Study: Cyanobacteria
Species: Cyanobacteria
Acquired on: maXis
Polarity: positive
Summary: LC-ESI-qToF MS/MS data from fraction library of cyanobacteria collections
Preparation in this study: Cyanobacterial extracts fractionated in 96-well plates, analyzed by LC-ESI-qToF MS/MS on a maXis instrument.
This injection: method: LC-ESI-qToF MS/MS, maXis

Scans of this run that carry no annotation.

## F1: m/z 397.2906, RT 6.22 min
large (over 33%):
397.2904; 199.0715; 299.1600
medium (8 to 33%):
323.2195; 283.1810; 347.1302; 312.2175; 296.1676; 337.1997; 394.3603; 364.2060; 255.1479; 281.1469; 377.2657; 143.0139; 149.0281; 216.9996; 98.0347

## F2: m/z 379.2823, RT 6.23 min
large (over 33%):
379.2778; 279.1928; 313.1667
medium (8 to 33%):
295.1573; 281.1378; 345.2570; 301.1741; 280.1953; 302.1802; 341.1691; 139.0379; 165.0707; 377.2321; 312.8509; 377.1343; 365.1702; 366.1800; 119.0874

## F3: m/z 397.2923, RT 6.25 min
large (over 33%):
397.2924
medium (8 to 33%):
379.2734; 254.1844; 323.2190; 299.1587; 295.1868; 113.0214; 317.2043; 159.0923; 347.1323; 313.1625
small (up to 8%):
143.0371; 282.2141; 263.1286; 270.1942; 140.0701; 311.2177; 178.0242

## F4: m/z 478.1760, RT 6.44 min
large (over 33%):
478.1744; 476.1761
medium (8 to 33%):
301.1743; 351.1885; 476.3296; 441.0980; 316.6574; 226.0609; 387.6777; 415.0389; 223.1022; 429.0260; 459.1062; 388.1442; 377.6834; 390.8348
small (up to 8%):
163.1483; 304.1606

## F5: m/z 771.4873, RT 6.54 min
large (over 33%):
771.4840
medium (8 to 33%):
437.1532; 501.8006; 301.1706; 279.1959; 517.2729; 555.3810
small (up to 8%):
715.3923; 769.9756; 485.7645; 499.3025; 587.0007; 686.3713; 697.7488; 289.0961; 647.3449; 457.2101; 205.1195

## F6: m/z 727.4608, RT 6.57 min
large (over 33%):
727.4597
medium (8 to 33%):
600.3123; 647.7352; 390.2565; 710.7315; 530.2591; 390.3351; 219.0980; 369.1529; 486.1771
small (up to 8%):
231.9884; 391.2742; 660.3583; 156.0679; 362.1767; 686.3299; 335.1269; 420.2899

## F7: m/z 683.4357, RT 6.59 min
large (over 33%):
683.4328
medium (8 to 33%):
406.2465
small (up to 8%):
680.3519; 169.0813; 469.2471; 210.1470; 634.9930; 247.1022; 217.1667; 309.2599; 332.1785; 437.2730; 519.8474; 605.0027; 301.1641; 427.2838; 182.1212; 541.7371

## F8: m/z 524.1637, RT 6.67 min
large (over 33%):
524.1613
medium (8 to 33%):
522.5971; 271.1667; 385.2009
small (up to 8%):
257.1578; 421.0695; 149.0936; 157.0990; 236.0255; 283.1407; 458.2279; 489.4818; 511.0181; 137.0619; 457.1974; 145.0628; 259.0091; 335.8596

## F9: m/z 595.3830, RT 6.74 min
large (over 33%):
595.3809
small (up to 8%):
301.1687; 155.0777; 586.2729; 127.0343; 332.1821; 592.1427; 592.3074; 81.0812; 169.0916; 153.0911; 257.1227; 315.1785; 576.4114; 184.1115; 286.3009; 229.1234; 271.1437

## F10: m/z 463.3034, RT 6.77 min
large (over 33%):
463.3019
medium (8 to 33%):
263.1349; 199.0924; 335.1887; 218.0915; 315.1643; 377.1997; 433.1829; 238.1123; 434.2606
small (up to 8%):
171.0616; 461.1465; 142.0580; 237.0263; 305.8078; 405.1679; 163.1049; 227.0943

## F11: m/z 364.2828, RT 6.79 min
large (over 33%):
364.2816; 193.1431
medium (8 to 33%):
222.1448; 208.1279; 346.2701; 262.1744; 150.0851; 192.1379
small (up to 8%):
226.9518; 164.1041; 194.1425; 138.0492; 263.1812; 248.1680; 166.0868; 277.1974; 141.9987; 178.1198

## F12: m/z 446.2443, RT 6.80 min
large (over 33%):
446.2427
small (up to 8%):
168.0915; 242.1123; 428.2386; 366.2864; 368.0369; 294.8331; 325.2466; 444.3011; 332.8897; 377.1959; 365.7191; 368.2240; 345.1289; 335.2579; 388.2693; 333.1512; 197.0788

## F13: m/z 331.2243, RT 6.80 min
large (over 33%):
331.2242
medium (8 to 33%):
160.9566; 250.1367; 281.1548; 281.8928; 158.9253; 239.1730; 185.1337; 241.1100; 180.9599; 193.0980; 329.2250; 157.8982; 263.2027; 240.2763; 204.1088

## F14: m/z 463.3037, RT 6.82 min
large (over 33%):
463.3017
small (up to 8%):
260.9346; 249.1494; 377.1919; 406.2224; 109.0979; 175.0519; 403.9151; 443.1191; 281.1382; 407.1576; 127.0386; 128.0395; 289.1537; 215.0980; 364.2895; 181.0484; 329.1962

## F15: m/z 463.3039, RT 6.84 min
large (over 33%):
463.3028
small (up to 8%):
337.1590; 111.0391; 256.1950; 199.0964; 112.0615; 139.0896; 186.0891; 433.1792; 400.2278; 426.1904; 226.9566; 320.1022; 265.0986; 269.0603; 415.4932; 127.0353; 303.8656

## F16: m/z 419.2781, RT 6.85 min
large (over 33%):
419.2742
small (up to 8%):
364.2024; 293.0692; 107.0496; 209.9740; 365.1716; 83.9194; 175.1047; 236.0624; 295.1514; 392.2290; 222.0956; 350.9004; 356.1870; 397.8463; 263.0609; 416.2522; 250.1622

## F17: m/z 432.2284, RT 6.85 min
large (over 33%):
432.2255
medium (8 to 33%):
399.2528
small (up to 8%):
363.2534; 397.3026; 105.0716; 158.9656; 259.1663; 430.2679; 396.1252; 429.7479; 234.1520; 382.2654; 353.1958; 180.0910; 61.0448; 264.0206; 383.2544; 135.0793

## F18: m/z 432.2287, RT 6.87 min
large (over 33%):
432.2271
small (up to 8%):
226.9514; 364.2809; 382.2537; 399.2578; 292.1739; 234.1501; 373.1985; 397.7471; 177.0988; 98.9829; 158.0610; 261.0666; 359.1494; 327.0585; 371.1711; 394.1708; 338.9601

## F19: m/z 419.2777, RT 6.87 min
large (over 33%):
419.2757
small (up to 8%):
135.1232; 309.1726; 319.2198; 239.1303; 294.0070; 350.6793; 380.9008; 283.1644; 155.0667; 274.1543; 221.1135; 283.8883; 211.0656; 371.8641; 225.1463; 408.2470; 168.0561

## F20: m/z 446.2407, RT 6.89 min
large (over 33%):
446.2404; 444.2269
small (up to 8%):
180.0670; 397.0130; 372.3261; 331.2256; 375.2489; 300.2922; 341.2100; 234.1458; 319.1806; 366.4011; 435.1906; 205.0542; 282.8931; 351.9998; 380.8696; 444.1506

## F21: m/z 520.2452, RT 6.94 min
large (over 33%):
520.2434
small (up to 8%):
461.2206; 160.1396; 432.2518; 299.0588; 391.0159; 444.2009; 471.4919; 498.9872; 498.4983; 517.3729; 517.4545; 133.0628; 220.1806; 246.1303; 479.1462; 517.3186; 310.9283

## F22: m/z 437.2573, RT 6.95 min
large (over 33%):
437.2570
small (up to 8%):
434.2669; 402.1732; 423.2249; 158.9882; 422.7173; 163.1076; 318.1147; 325.2002; 234.2372; 283.2614; 133.0857; 408.8705; 245.1165; 239.1271; 350.8879; 434.2983; 369.1730

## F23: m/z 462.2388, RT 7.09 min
large (over 33%):
462.2386
small (up to 8%):
460.2045; 344.2020; 452.8759; 226.9537; 157.0992; 439.7700; 310.2305; 350.9142; 302.0367; 382.1449; 447.2462; 307.1707; 391.3704; 460.3398; 251.1454; 302.1405; 378.2177

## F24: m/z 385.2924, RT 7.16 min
large (over 33%):
385.2906
small (up to 8%):
383.2757; 245.8647; 271.1371; 278.1626; 229.1535; 169.0347; 202.0723; 254.1346; 307.1877; 341.1582; 345.1456; 149.1033; 309.2457; 341.2040; 370.2816; 369.2177; 250.9622

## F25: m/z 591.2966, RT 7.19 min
large (over 33%):
591.2949
small (up to 8%):
517.8028; 510.2985; 574.7832; 349.2157; 537.0176; 301.1826; 589.3728; 279.1927; 562.5524; 231.2099; 273.1071; 286.1528; 520.1243; 226.9532; 265.0336; 439.8196; 541.3897

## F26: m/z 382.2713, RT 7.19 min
large (over 33%):
382.2707
small (up to 8%):
272.9887; 144.1413; 239.0623; 118.9332; 334.1111; 336.8525; 250.9390; 348.2791; 270.9340; 197.0817; 270.3217; 331.1708; 283.8880

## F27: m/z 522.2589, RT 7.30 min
large (over 33%):
522.2542
medium (8 to 33%):
520.2411; 498.4892; 483.3900; 329.2094; 261.1147; 414.2282; 462.2202; 437.2189; 381.3007; 489.9806; 352.1938; 434.0120; 227.1425; 459.3065
small (up to 8%):
348.2866; 287.1469; 364.3009

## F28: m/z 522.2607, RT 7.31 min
large (over 33%):
522.2589
small (up to 8%):
520.2425; 451.4831; 290.0784; 265.1568; 404.0711; 422.7171; 285.9037; 393.1162; 498.9883; 441.8757; 498.4940; 312.2245; 520.3163; 189.1310; 256.1343; 278.1362; 443.4753

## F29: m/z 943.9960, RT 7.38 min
large (over 33%):
943.9905
medium (8 to 33%):
941.5908; 226.9535; 399.2407; 362.2335; 882.6887; 409.1641; 609.3578; 892.8173; 939.4832; 189.0950; 509.2380; 289.1334; 709.2201; 422.9667; 802.6625; 772.0649; 803.4860

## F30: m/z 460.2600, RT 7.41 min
large (over 33%):
460.2582
small (up to 8%):
221.1295; 401.0880; 439.2187; 189.0484; 133.9757; 391.0275; 197.1348; 280.2012; 207.0310; 373.2559; 244.1389; 255.8477; 446.7084; 166.0900; 344.8444; 245.0790; 349.1783

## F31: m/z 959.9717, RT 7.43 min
large (over 33%):
959.9636
medium (8 to 33%):
822.2165; 630.3669; 859.9116; 896.3290; 668.1704; 896.2336; 803.9707
small (up to 8%):
882.2684; 211.1145; 697.9432; 279.1859; 303.1891; 158.9679; 847.3975; 648.8446; 599.3336; 742.5821

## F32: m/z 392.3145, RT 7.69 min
large (over 33%):
392.3139; 221.1735
medium (8 to 33%):
374.3011; 236.1627; 250.1776; 264.1909; 290.2076; 249.2046
small (up to 8%):
375.3106; 192.1316; 251.1797; 276.1957; 180.0975; 222.1749; 178.1211; 376.3095; 206.1523; 223.1833

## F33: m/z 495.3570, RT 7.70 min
large (over 33%):
495.3545
small (up to 8%):
288.9187; 195.1362; 302.1747; 107.0887; 476.2922; 191.1009; 219.8410; 435.0658; 151.0735; 165.9771; 312.1858; 314.1564; 245.1506; 418.2522; 493.2365; 357.2204; 390.2604

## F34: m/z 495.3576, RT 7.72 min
large (over 33%):
495.3549
small (up to 8%):
454.2826; 284.1597; 302.1712; 301.1721; 267.1296; 229.1114; 473.3431; 263.1143; 393.3206; 398.2867; 98.0681; 299.3409; 212.0961; 313.1465; 165.0425; 493.4007; 238.1154

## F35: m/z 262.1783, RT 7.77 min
large (over 33%):
262.1764
medium (8 to 33%):
248.1325
small (up to 8%):
239.1638; 181.1260; 173.1311; 219.1008; 172.1175; 136.0478; 143.1489; 180.9874; 167.1021; 236.9834; 247.2147; 237.0294; 238.9422; 229.1957; 98.0425; 210.1209

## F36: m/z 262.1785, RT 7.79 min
large (over 33%):
262.1771
small (up to 8%):
141.0492; 142.0485; 170.0842; 239.9555; 191.9878; 91.0534; 202.1346; 220.9252; 259.2813; 260.1723; 139.9828; 153.0220; 219.1013; 242.0720; 196.9307; 225.0175; 242.2548

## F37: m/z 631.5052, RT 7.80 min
large (over 33%):
262.1770; 392.3122
medium (8 to 33%):
263.1786; 393.3170; 263.1224
small (up to 8%):
394.3182; 362.9203; 629.3805; 412.1323; 430.9190; 628.4066; 392.2167; 268.9816; 148.0722; 275.1579; 390.2916; 372.2220; 629.3329

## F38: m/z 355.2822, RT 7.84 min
large (over 33%):
355.2811
medium (8 to 33%):
331.2962; 210.1822; 225.2074; 336.2934; 353.3057; 151.8523; 208.0802; 353.2737; 288.9281; 112.0803
small (up to 8%):
142.1547; 145.1034; 227.1842; 256.2168; 180.1441; 195.0109; 314.2037

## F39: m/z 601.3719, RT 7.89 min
large (over 33%):
601.3702
medium (8 to 33%):
599.3889; 262.1860; 501.4929; 345.1858; 521.3184; 599.3449
small (up to 8%):
221.1797; 214.9198; 217.2047; 582.2316; 365.2548; 404.2509; 486.3216; 546.8724; 555.4465; 123.1172; 327.1769

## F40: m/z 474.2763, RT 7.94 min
large (over 33%):
474.2755
small (up to 8%):
362.3431; 449.2399; 163.1506; 202.0921; 383.3708; 372.7252; 245.0695; 308.6649; 434.7210; 279.1958; 438.7639; 454.2230; 177.1171; 403.2551; 472.2696; 472.3604; 224.8742

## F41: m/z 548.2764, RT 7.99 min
large (over 33%):
548.2742
small (up to 8%):
526.0052; 460.2543; 322.7246; 545.3628; 393.1319; 546.3657; 467.3002; 245.8772; 186.9988; 396.8303; 526.9949; 167.9960; 509.8130; 343.2569; 468.7383; 181.1233; 293.1508

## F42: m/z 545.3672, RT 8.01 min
large (over 33%):
545.3659; 527.5721; 105.0695; 453.4134; 194.9305; 425.2127; 437.2146; 543.1786; 307.2191; 290.1495; 291.0826; 452.2783; 109.0709; 135.0005; 204.0634; 205.1253; 498.9965; 165.0560

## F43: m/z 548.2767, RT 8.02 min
large (over 33%):
548.2748
small (up to 8%):
545.3606; 546.3655; 293.0893; 526.9852; 149.1106; 545.4584; 308.6789; 308.8818; 226.9534; 488.2563; 91.0572; 311.2474; 483.2497; 233.1568; 334.1510; 462.2477

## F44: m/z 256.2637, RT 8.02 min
large (over 33%):
256.2631
medium (8 to 33%):
189.1625
small (up to 8%):
158.9754; 188.9827; 130.0493; 195.9098; 237.2163; 135.1184; 254.1726; 233.0565; 165.1626; 207.1741; 154.0578; 183.1620; 254.2456

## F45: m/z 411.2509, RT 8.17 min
large (over 33%):
411.2458; 206.0270; 376.3244; 376.8442; 124.9548; 393.2266; 293.1712; 299.1928; 195.1223; 217.1050; 377.3506; 272.1606; 140.0512; 352.9037; 394.2494; 365.1998; 394.3522; 313.1606

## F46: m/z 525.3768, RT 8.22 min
large (over 33%):
525.3748; 522.5934; 523.5986; 423.2748
medium (8 to 33%):
522.6578; 483.2019; 279.2127; 185.0688; 382.2737; 423.9785; 495.2639; 139.0378; 480.5761
small (up to 8%):
440.3124; 454.9491; 507.3627; 270.3087; 307.0658

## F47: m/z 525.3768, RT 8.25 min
large (over 33%):
522.5967; 523.5978; 525.3725
medium (8 to 33%):
423.2683; 279.1954; 388.8425; 139.0356; 226.9536; 395.2542; 496.2700; 155.0311; 170.0896; 208.0088; 241.1040
small (up to 8%):
371.1135; 487.3893; 242.1156; 307.2123

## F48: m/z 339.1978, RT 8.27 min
large (over 33%):
339.1964
medium (8 to 33%):
279.1912
small (up to 8%):
337.2639; 337.2033; 279.1030; 209.1931; 121.1049; 135.0815; 236.1357; 282.2807; 166.1670; 95.0816; 208.8766; 264.1466; 323.2541; 281.2109; 281.1408; 280.7229

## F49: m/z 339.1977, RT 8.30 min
large (over 33%):
339.1969
medium (8 to 33%):
279.1925
small (up to 8%):
280.1947; 337.2679; 300.9097; 260.2919; 279.2377

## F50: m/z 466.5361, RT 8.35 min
large (over 33%):
466.5323
medium (8 to 33%):
242.2836; 279.1860; 215.0308
small (up to 8%):
339.2310; 389.2976; 149.0645; 231.9732; 394.0005; 207.1198; 125.0550; 230.0462; 335.1961; 330.9028; 451.9863; 186.0692; 260.9442; 291.1403

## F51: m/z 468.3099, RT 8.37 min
large (over 33%):
468.3080
medium (8 to 33%):
466.5334
small (up to 8%):
320.1055; 270.9536; 133.0902; 439.8028; 306.1630; 135.0560; 304.1604; 360.0737; 403.7870; 316.2253; 279.0397; 178.1198; 316.7174; 319.1910; 198.1813; 429.2484

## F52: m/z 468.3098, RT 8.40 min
large (over 33%):
468.3080; 466.5345
small (up to 8%):
466.2729; 423.2368; 262.9544; 196.1776; 398.9030; 181.1208; 187.1596; 127.1089; 221.1356; 216.1152; 300.1544; 325.7928; 353.2631; 426.0097; 431.2469; 437.3149

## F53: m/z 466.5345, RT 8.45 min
large (over 33%):
466.5350
small (up to 8%):
400.8452; 330.9357; 279.2029; 322.6748; 164.1133; 213.1294; 464.3109; 387.1999; 226.9498; 238.8810; 450.7731; 235.1154; 140.0466; 262.9326; 105.0676; 301.8256; 335.1818

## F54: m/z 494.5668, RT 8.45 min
large (over 33%):
494.5652
medium (8 to 33%):
288.9221; 226.9525
small (up to 8%):
290.9280; 416.0249; 283.1744; 490.1747; 421.7358; 294.9463; 249.1087; 416.3050; 425.3198; 492.1861; 220.1068; 420.2575; 365.6510; 397.2153; 239.0779

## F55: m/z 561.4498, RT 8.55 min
large (over 33%):
561.4478
medium (8 to 33%):
559.3828
small (up to 8%):
424.9017; 288.9215; 558.5558; 244.8949; 559.2184; 467.3730; 219.0624; 455.7214; 207.1826; 277.1788; 309.1418; 408.2462; 497.4671; 367.7466; 366.2176; 427.1928

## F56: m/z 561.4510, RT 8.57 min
large (over 33%):
561.4485
medium (8 to 33%):
559.3812
small (up to 8%):
288.9238; 559.5100; 174.9490; 183.0488; 259.1369; 504.5458; 287.1634; 433.1743; 220.9231; 235.1329; 447.3349; 374.0095; 304.1045; 358.9299; 548.4044; 233.1153

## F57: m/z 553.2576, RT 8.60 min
large (over 33%):
553.2565
small (up to 8%):
419.1824; 551.3898; 279.1870; 288.9253; 457.2566; 226.9637; 369.2825; 498.1466; 405.1957; 435.3104; 530.9784; 532.9707; 367.1552; 325.2787; 484.3089; 489.0905; 133.0764

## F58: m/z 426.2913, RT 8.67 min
large (over 33%):
426.2905; 288.9251
medium (8 to 33%):
361.2948; 424.3925; 422.8523; 405.8095; 408.2509; 238.9394; 424.2901; 310.9002; 183.0679; 221.9354; 149.1350; 357.1529; 387.2546; 296.1574; 347.2066; 289.9158

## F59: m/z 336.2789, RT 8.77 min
large (over 33%):
336.2777
medium (8 to 33%):
131.0055; 297.2097; 334.2745; 295.2037; 317.3021; 161.0804; 187.1349; 205.1395; 206.1356; 205.1965; 319.2373; 216.9819
small (up to 8%):
235.1335; 293.3348; 316.3456; 334.1111; 111.1195

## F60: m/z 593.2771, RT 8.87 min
large (over 33%):
593.2756
medium (8 to 33%):
534.2535; 460.2296; 533.2559; 277.1725; 591.3997; 315.2454; 407.1772; 226.9465; 255.1380; 346.8242; 506.0536; 447.2172; 279.1928; 163.1176; 205.1137; 301.1637; 419.3230

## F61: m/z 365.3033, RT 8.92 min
large (over 33%):
365.3007
medium (8 to 33%):
226.9481; 317.3377; 194.1173; 363.1774; 158.9667; 263.1286
small (up to 8%):
310.2057; 321.2034; 363.2535

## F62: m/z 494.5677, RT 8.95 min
large (over 33%):
494.5645
medium (8 to 33%):
288.9235
small (up to 8%):
226.9459; 220.9521; 450.8238; 136.0827; 307.2333; 473.8026; 418.8591; 424.0934; 249.1370; 395.2344; 326.2599; 242.2863; 365.3313; 279.1881; 449.2436; 371.1442

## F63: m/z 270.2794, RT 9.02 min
large (over 33%):
270.2790
small (up to 8%):
249.1838; 95.0873; 230.1457; 226.0756; 228.1422; 136.0663; 254.9410; 190.2186; 169.0475; 193.9784; 209.0691; 163.1481; 239.2037; 134.9357; 200.9534; 230.2484; 247.2459

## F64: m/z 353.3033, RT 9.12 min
large (over 33%):
353.3015
medium (8 to 33%):
331.3054
small (up to 8%):
288.9149; 313.2878; 332.3058; 218.1796; 230.1458; 339.2492; 305.9191; 337.1373; 213.1582; 254.2170; 306.2569; 121.1004; 109.0958; 172.9646; 252.2755; 295.1612

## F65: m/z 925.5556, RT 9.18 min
large (over 33%):
922.0139; 923.0080
medium (8 to 33%):
924.0193; 158.9654; 677.9883
small (up to 8%):
922.7634; 790.9946; 246.9207; 656.2371; 298.0337; 611.4425; 859.6783; 452.9600; 279.1959; 295.1716; 288.9303; 800.1605; 563.9457

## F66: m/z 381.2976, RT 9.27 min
large (over 33%):
381.2957
medium (8 to 33%):
109.0985
small (up to 8%):
145.1275; 165.0375; 370.8029; 379.2011; 352.1827; 359.1869; 270.2793; 155.0874; 172.1150; 174.9334; 364.4073; 364.7836; 335.3201; 379.3522; 174.1341; 295.1478

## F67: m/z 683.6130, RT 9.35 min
large (over 33%):
353.3014; 354.3026
small (up to 8%):
522.5993; 357.1454; 306.2781; 189.1662; 254.1252; 287.0593; 353.3686; 78.0140; 428.2101; 502.8760; 562.8689; 247.1179; 424.8806; 616.9625; 260.2535; 468.5533

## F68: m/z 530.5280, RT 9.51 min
large (over 33%):
459.2423; 224.0990; 506.2420; 461.2598; 511.3914; 504.2100; 451.2451; 394.2138; 382.3039; 527.3297; 474.2181; 505.2260; 272.0719; 491.2411; 226.9492; 251.1545; 422.2423; 194.9360

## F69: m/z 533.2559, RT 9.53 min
large (over 33%):
533.2529
medium (8 to 33%):
530.5228; 531.5247; 506.2592; 505.2534
small (up to 8%):
531.3758; 467.3585; 462.2753; 489.8044; 218.1122; 420.2574; 507.2639; 530.3109; 469.8035; 510.3212; 418.7246; 460.2343; 461.2262

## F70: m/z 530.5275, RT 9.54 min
large (over 33%):
530.5198; 226.9514
medium (8 to 33%):
505.2568; 446.2418; 528.5008; 483.3289; 434.2029; 527.5221; 300.1301; 436.2665; 158.9668; 184.8860; 273.2223; 432.1963; 353.0984; 319.2765; 404.9639; 475.2809

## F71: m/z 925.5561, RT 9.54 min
large (over 33%):
922.0128; 923.0120
medium (8 to 33%):
789.9690
small (up to 8%):
924.0037; 679.4905; 134.9081; 238.9517; 514.8814; 341.9345; 439.1355; 467.5529; 494.5821; 258.9483; 288.9203; 433.9457; 175.9986; 669.2621; 700.3224

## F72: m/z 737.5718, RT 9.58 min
large (over 33%):
737.5674
small (up to 8%):
234.1031; 735.4937; 226.9530; 158.9626; 181.1207; 253.1584; 428.5025; 611.7676; 669.0766; 689.2164; 301.1619; 735.2086; 592.2931; 454.1895; 485.3612; 735.8185; 303.1096

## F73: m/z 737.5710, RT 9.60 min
large (over 33%):
737.5684
small (up to 8%):
226.9487; 522.5980; 158.9606; 262.9254; 349.2755; 346.1173; 672.5515; 522.6407; 735.4941; 670.4111; 162.9399; 297.0899; 431.0858; 316.1831; 624.8000; 200.1533; 251.0728

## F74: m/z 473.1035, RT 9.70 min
large (over 33%):
471.1059; 473.1033
medium (8 to 33%):
172.1170; 471.3342; 287.0310; 220.9460; 288.0298
small (up to 8%):
116.0526; 197.0006; 174.1104; 429.2814; 436.2081; 158.1009; 270.0207; 125.1307; 212.2236; 286.0418; 235.1304
